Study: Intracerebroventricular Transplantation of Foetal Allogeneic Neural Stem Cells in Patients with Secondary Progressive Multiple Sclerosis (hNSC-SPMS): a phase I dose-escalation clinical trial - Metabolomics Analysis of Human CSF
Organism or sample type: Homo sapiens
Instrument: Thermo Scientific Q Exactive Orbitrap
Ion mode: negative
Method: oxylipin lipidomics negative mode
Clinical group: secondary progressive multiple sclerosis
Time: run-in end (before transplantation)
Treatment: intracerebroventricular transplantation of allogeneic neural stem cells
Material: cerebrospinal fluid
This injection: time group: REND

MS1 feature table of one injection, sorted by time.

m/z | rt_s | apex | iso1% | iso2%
581.049 | 347 | 2.8e5 | 50 | 33
734.096 | 347 | 1.6e5 | 67 | 47
490.997 | 347 | 1.3e5 | 39 | -
639.128 | 347 | 9.4e4 | - | -
761.132 | 347 | 5.2e4 | 48 | -
425.363 | 347 | 3.1e4 | - | -
756.115 | 348 | 6.7e4 | 56 | 53
435.082 | 348 | 3.2e4 | - | -
573.452 | 348 | 3.2e4 | - | -
255.233 | 348 | 1.3e5 | 17 | -
403.306 | 348 | 4.6e4 | - | -
281.249 | 348 | 1.8e5 | - | -
595.495 | 348 | 1.6e5 | 37 | -
357.014 | 348 | 1.1e5 | 22 | -
447.064 | 348 | 1.1e5 | 34 | 23
685.152 | 349 | 1.7e5 | 59 | 51
721.125 | 349 | 1.3e5 | 64 | 74
492.996 | 349 | 4.2e4 | - | -
495.406 | 349 | 3.7e4 | - | -
152.054 | 349 | 2.2e4 | - | -
667.142 | 349 | 1.9e5 | 54 | -
165.261 | 349 | 1.1e5 | - | -
223.376 | 349 | 8.6e4 | - | -
239.445 | 349 | 7.5e4 | - | -
164.821 | 349 | 5.6e4 | - | -
283.086 | 349 | 5.1e4 | - | -
149.198 | 349 | 3.6e4 | - | -
313.657 | 349 | 2.3e4 | - | -
793.169 | 349 | 1.7e5 | 78 | 83
715.126 | 349 | 1.6e5 | 67 | 19
761.150 | 349 | 1.2e5 | - | -
164.818 | 349 | 7.3e4 | - | -
243.053 | 349 | 4.7e4 | - | -
625.149 | 350 | 2.3e5 | 65 | 39
579.070 | 350 | 2.0e5 | 50 | 19
797.127 | 350 | 1.7e5 | 62 | 82
762.152 | 350 | 9.6e4 | 74 | 36
655.068 | 350 | 7.7e4 | 59 | -
581.105 | 350 | 7.2e4 | - | -
222.679 | 350 | 6.5e4 | - | -
238.672 | 350 | 5.6e4 | - | -
584.048 | 350 | 4.0e4 | - | -
206.996 | 350 | 3.4e4 | - | -
463.059 | 350 | 3.2e4 | - | -
565.016 | 351 | 3.9e4 | - | -
657.159 | 351 | 1.6e5 | 37 | 15
657.067 | 351 | 3.3e4 | - | -
609.154 | 351 | 3.1e4 | - | -
713.056 | 351 | 3.1e4 | - | -
171.030 | 351 | 3.1e4 | - | -
641.016 | 351 | 2.3e4 | - | -
141.029 | 352 | 2.5e4 | - | -
194.056 | 352 | 1.9e4 | - | -
653.087 | 353 | 2.5e5 | 61 | 48
779.116 | 353 | 2.4e5 | 75 | 92
283.264 | 353 | 1.3e5 | - | -
131.070 | 353 | 2.2e4 | - | -
193.109 | 353 | 2.3e4 | - | -
143.070 | 353 | 2.2e4 | - | -
151.061 | 353 | 2.0e4 | - | -
611.133 | 353 | 2.2e5 | 47 | -
752.195 | 353 | 8.2e4 | 72 | 49
773.206 | 353 | 6.5e4 | - | -
774.207 | 353 | 5.2e4 | 67 | -
159.040 | 353 | 2.5e4 | - | -
719.150 | 354 | 2.0e5 | 61 | 87
524.080 | 354 | 1.4e5 | - | -
767.209 | 354 | 5.2e4 | - | -
766.210 | 354 | 4.0e4 | - | -
391.073 | 354 | 2.1e4 | - | -
567.089 | 354 | 2.3e5 | 48 | 30
594.629 | 354 | 6.6e4 | - | -
210.124 | 354 | 2.5e4 | - | -
200.046 | 354 | 2.5e4 | - | -
256.120 | 354 | 2.2e4 | - | -
713.147 | 354 | 2.0e4 | - | -
229.073 | 354 | 1.9e4 | - | -
563.130 | 354 | 6.3e4 | 58 | -
768.189 | 354 | 3.4e4 | - | -
579.162 | 354 | 2.6e4 | - | -
435.082 | 354 | 2.4e4 | - | -
233.093 | 354 | 2.0e4 | - | -
667.142 | 355 | 8.6e4 | - | -
727.109 | 355 | 3.1e4 | - | -
196.072 | 355 | 2.2e4 | - | -
449.313 | 355 | 5.3e4 | - | -
108.008 | 355 | 2.0e4 | - | -
226.119 | 355 | 1.9e4 | - | -
205.061 | 356 | 2.2e4 | - | -
182.035 | 357 | 2.4e4 | - | -
425.364 | 357 | 2.6e4 | - | -
155.090 | 357 | 2.0e4 | - | -
491.359 | 357 | 7.3e4 | 33 | -
767.532 | 357 | 3.3e4 | - | -
741.517 | 357 | 2.3e4 | - | -
563.468 | 358 | 2.8e4 | - | -
159.019 | 358 | 2.2e4 | - | -
781.548 | 359 | 4.6e4 | - | -
272.151 | 359 | 2.2e4 | - | -
202.073 | 359 | 2.0e4 | - | -
795.564 | 359 | 5.1e4 | 52 | -
769.548 | 359 | 4.5e4 | - | -
473.400 | 359 | 3.5e4 | - | -
497.093 | 359 | 2.8e4 | - | -
182.072 | 359 | 2.1e4 | - | -
618.478 | 361 | 5.9e4 | 37 | -
120.027 | 361 | 2.4e4 | - | -
174.041 | 361 | 2.1e4 | - | -
140.045 | 361 | 2.2e4 | - | -
198.041 | 361 | 2.1e4 | - | -
226.119 | 361 | 2.1e4 | - | -
223.120 | 361 | 2.2e4 | - | -
239.093 | 362 | 2.1e4 | - | -
176.071 | 362 | 2.0e4 | - | -
208.097 | 362 | 2.0e4 | - | -
196.051 | 362 | 1.9e4 | - | -
213.124 | 363 | 2.1e4 | - | -
267.135 | 363 | 2.1e4 | - | -
201.066 | 363 | 2.1e4 | - | -
117.008 | 363 | 2.0e4 | - | -
194.047 | 364 | 2.0e4 | - | -
220.072 | 364 | 2.4e4 | - | -
134.011 | 364 | 2.3e4 | - | -
185.071 | 364 | 2.1e4 | - | -
248.104 | 364 | 1.9e4 | - | -
153.030 | 365 | 2.4e4 | - | -
265.156 | 365 | 2.4e4 | - | -
228.114 | 365 | 2.2e4 | - | -
171.102 | 365 | 2.1e4 | - | -
157.086 | 365 | 2.1e4 | - | -
180.056 | 365 | 2.0e4 | - | -
215.057 | 365 | 2.0e4 | - | -
122.011 | 365 | 2.4e4 | - | -
156.019 | 365 | 2.3e4 | - | -
160.070 | 365 | 2.2e4 | - | -
254.105 | 365 | 2.0e4 | - | -
113.023 | 365 | 2.0e4 | - | -
224.129 | 365 | 1.9e4 | - | -
155.090 | 365 | 2.2e4 | - | -
141.030 | 366 | 2.1e4 | - | -
184.087 | 366 | 2.0e4 | - | -
224.104 | 366 | 2.4e4 | - | -
147.038 | 367 | 2.6e4 | - | -
193.072 | 368 | 2.0e4 | - | -
136.076 | 369 | 2.0e4 | - | -
151.061 | 369 | 2.2e4 | - | -
176.071 | 369 | 2.0e4 | - | -
154.028 | 370 | 2.0e4 | - | -
205.061 | 370 | 2.0e4 | - | -
160.070 | 371 | 2.2e4 | - | -
200.046 | 371 | 2.0e4 | - | -
140.058 | 371 | 1.9e4 | - | -
233.129 | 373 | 2.0e4 | - | -
222.078 | 375 | 1.9e4 | - | -
258.135 | 375 | 2.0e4 | - | -
256.130 | 376 | 2.2e4 | - | -
146.938 | 377 | 2.7e4 | - | -
128.012 | 377 | 2.1e4 | - | -
140.045 | 377 | 2.1e4 | - | -
198.042 | 377 | 2.0e4 | - | -
229.073 | 377 | 2.0e4 | - | -
231.932 | 378 | 2.0e4 | - | -
187.941 | 378 | 1.9e4 | - | -
157.086 | 380 | 2.1e4 | - | -
242.055 | 380 | 1.9e4 | - | -
201.066 | 380 | 1.9e4 | - | -
447.083 | 381 | 2.2e4 | - | -
117.008 | 382 | 2.0e4 | - | -
161.054 | 382 | 1.9e4 | - | -
463.234 | 382 | 2.4e4 | - | -
174.041 | 382 | 2.1e4 | - | -
226.119 | 382 | 2.0e4 | - | -
220.072 | 383 | 2.2e4 | - | -
224.031 | 383 | 5.0e4 | - | -
209.083 | 383 | 2.0e4 | - | -
229.073 | 384 | 2.0e4 | - | -
222.078 | 385 | 2.1e4 | - | -
145.059 | 385 | 2.0e4 | - | -
122.011 | 385 | 2.0e4 | - | -
248.104 | 386 | 2.0e4 | - | -
185.071 | 386 | 2.3e4 | - | -
215.009 | 387 | 1.9e4 | - | -
155.090 | 387 | 2.2e4 | - | -
224.031 | 387 | 5.3e4 | - | -
265.156 | 387 | 2.1e4 | - | -
140.058 | 389 | 1.9e4 | - | -
112.075 | 389 | 2.0e4 | - | -
186.041 | 389 | 2.0e4 | - | -
166.069 | 390 | 2.2e4 | - | -
205.061 | 390 | 1.9e4 | - | -
176.071 | 391 | 2.0e4 | - | -
153.030 | 391 | 2.0e4 | - | -
160.062 | 391 | 2.0e4 | - | -
161.054 | 391 | 2.0e4 | - | -
128.012 | 393 | 2.0e4 | - | -
180.056 | 393 | 2.0e4 | - | -
257.104 | 393 | 2.4e4 | - | -
174.041 | 393 | 2.1e4 | - | -
258.125 | 393 | 2.0e4 | - | -
141.030 | 393 | 1.9e4 | - | -
163.070 | 395 | 2.3e4 | - | -
201.066 | 395 | 2.1e4 | - | -
156.019 | 395 | 2.0e4 | - | -
136.076 | 395 | 1.9e4 | - | -
233.129 | 397 | 2.1e4 | - | -
228.078 | 397 | 2.1e4 | - | -
113.023 | 397 | 1.9e4 | - | -
671.100 | 398 | 2.0e4 | - | -
226.144 | 398 | 1.9e4 | - | -
108.008 | 399 | 2.1e4 | - | -
186.041 | 399 | 2.0e4 | - | -
240.064 | 400 | 3.4e4 | - | -
182.035 | 401 | 2.4e4 | - | -
172.038 | 401 | 2.0e4 | - | -
239.104 | 401 | 1.9e4 | - | -
265.156 | 403 | 2.2e4 | - | -
256.130 | 403 | 2.1e4 | - | -
189.041 | 406 | 2.1e4 | - | -
209.083 | 407 | 2.1e4 | - | -
201.103 | 407 | 2.0e4 | - | -
153.030 | 407 | 2.2e4 | - | -
187.941 | 408 | 2.2e4 | - | -
340.204 | 408 | 2.1e4 | - | -
231.114 | 408 | 2.0e4 | - | -
186.041 | 409 | 2.3e4 | - | -
141.055 | 409 | 1.9e4 | - | -
141.030 | 410 | 2.1e4 | - | -
193.073 | 411 | 2.0e4 | - | -
658.159 | 411 | 1.9e4 | - | -
226.098 | 412 | 1.9e4 | - | -
132.032 | 413 | 2.0e4 | - | -
233.129 | 415 | 2.2e4 | - | -
263.140 | 416 | 2.1e4 | - | -
239.104 | 416 | 2.1e4 | - | -
213.124 | 416 | 2.0e4 | - | -
223.120 | 416 | 2.1e4 | - | -
